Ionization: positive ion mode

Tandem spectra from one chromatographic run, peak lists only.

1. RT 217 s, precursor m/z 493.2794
strong (>30%): 493.281
medium (5-30%): 133.085 162.106 201.053 228.141 441.280 477.562 491.225 491.261 491.761

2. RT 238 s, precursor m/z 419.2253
strong (>30%): 213.110 227.125 383.208 401.217
medium (5-30%): 227.155 231.117 245.132 384.210 387.228 402.221

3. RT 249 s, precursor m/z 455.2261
strong (>30%): 455.229
medium (5-30%): 153.091 217.071 231.087 267.120 369.004 409.061 413.123 419.913 437.075

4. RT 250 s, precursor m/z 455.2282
strong (>30%): 455.223
medium (5-30%): 110.106 143.107 177.163 267.125 299.082 304.099 319.999 391.017 453.269

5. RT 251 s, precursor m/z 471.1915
strong (>30%): 471.197
medium (5-30%): 107.084 127.075 151.109 227.057 245.071 263.077 301.100 394.080 468.275

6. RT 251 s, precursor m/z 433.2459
strong (>30%): 125.097 227.125 245.137 415.233
medium (5-30%): 139.037 189.113 246.140 356.034 397.228 416.241

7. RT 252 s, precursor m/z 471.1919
strong (>30%): 245.067 263.076 471.186
medium (5-30%): 189.048 227.058 241.074 245.134 247.092 256.079 301.095

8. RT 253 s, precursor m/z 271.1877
strong (>30%): 271.189
medium (5-30%): 133.015 159.039 173.016 200.055 219.082 229.926 247.084 255.994 262.317

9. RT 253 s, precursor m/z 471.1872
strong (>30%): 471.190
medium (5-30%): 99.038 245.066 263.082 298.975 301.098 427.470 437.031 468.214 469.278

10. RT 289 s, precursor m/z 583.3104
strong (>30%): 583.302
medium (5-30%): 198.082 298.021 310.036 395.202 437.238 507.412 554.602 580.003 580.343

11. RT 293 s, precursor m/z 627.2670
strong (>30%): 627.265
medium (5-30%): 189.129 231.053 298.991 322.048 458.174 574.072 609.307 624.036 625.045

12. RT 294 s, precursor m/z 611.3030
strong (>30%): 611.310
medium (5-30%): 99.084 102.066 151.081 235.176 261.028 385.010 403.219 423.200 424.200

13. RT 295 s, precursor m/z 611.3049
strong (>30%): 611.310
medium (5-30%): 175.092 278.004 337.848 404.922 423.200 473.778 489.077 496.087 565.406

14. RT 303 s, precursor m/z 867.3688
strong (>30%): 453.167
medium (5-30%): 253.143 334.163 349.197 437.202 438.190 454.161 455.161 471.164 653.232

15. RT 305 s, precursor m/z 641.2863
strong (>30%): 453.176 471.190 641.289
medium (5-30%): 227.061 227.127 245.070 263.078 415.159 540.539 638.326

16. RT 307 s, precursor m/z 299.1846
strong (>30%): 299.184
medium (5-30%): 181.164 223.172 249.081 249.128 251.207 268.149 276.131 280.265 289.155

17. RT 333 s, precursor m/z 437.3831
strong (>30%): 437.385
medium (5-30%): 157.099 212.057 215.076 256.054 287.136 298.080 404.064 435.330 435.367

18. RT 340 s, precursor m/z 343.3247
strong (>30%): 282.279 343.328
medium (5-30%): 135.117 221.151 259.212 283.278 308.012 325.269 326.313 341.269

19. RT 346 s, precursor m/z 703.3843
strong (>30%): 703.390
medium (5-30%): 213.001 431.019 462.769 541.326 542.330 597.675 611.305 641.079 641.312

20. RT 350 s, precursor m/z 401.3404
strong (>30%): 282.281 401.338
medium (5-30%): 117.100 237.030 263.020 283.284 286.149 299.053 301.075 399.314

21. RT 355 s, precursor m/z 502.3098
strong (>30%): 433.196 502.311
medium (5-30%): 144.075 277.004 289.133 415.180 434.198 451.207 482.475 499.302

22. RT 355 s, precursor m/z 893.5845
strong (>30%): 893.575
medium (5-30%): 319.895 550.986 654.370 726.151 878.753
weak (<5%): 545.310 549.276 578.215 578.946

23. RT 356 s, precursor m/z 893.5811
strong (>30%): 893.583
medium (5-30%): 437.086 473.481 680.048 779.468
weak (<5%): 203.136 221.154 391.248 444.151 838.874

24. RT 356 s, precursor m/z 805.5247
strong (>30%): 805.532
medium (5-30%): 171.101 275.208 317.213 457.173 474.253 513.243 580.005 719.366 783.103

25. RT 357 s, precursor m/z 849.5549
strong (>30%): 849.552
medium (5-30%): 318.855 321.047 393.230 481.256 541.197 681.875 813.411 835.763 845.587

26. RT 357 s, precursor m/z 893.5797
strong (>30%): 893.578
medium (5-30%): 215.178 245.063 267.057 307.248 321.245 418.967 446.081 584.191 601.277

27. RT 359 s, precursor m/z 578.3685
strong (>30%): 578.370
medium (5-30%): 89.060 133.083 192.998 255.146 287.199 412.199 567.868 575.356 575.868

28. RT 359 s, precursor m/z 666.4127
strong (>30%): 666.415
medium (5-30%): 308.096 331.119 349.112 385.185 415.283 522.206 651.014 663.414 664.435

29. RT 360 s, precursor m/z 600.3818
strong (>30%): 600.376
medium (5-30%): 133.085 173.108 232.129 363.303 395.317 453.711 499.070 515.802 597.886

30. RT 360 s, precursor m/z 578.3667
strong (>30%): 578.364
medium (5-30%): 133.088 177.117 316.226 485.284 502.519 562.364 573.377 575.529 575.855
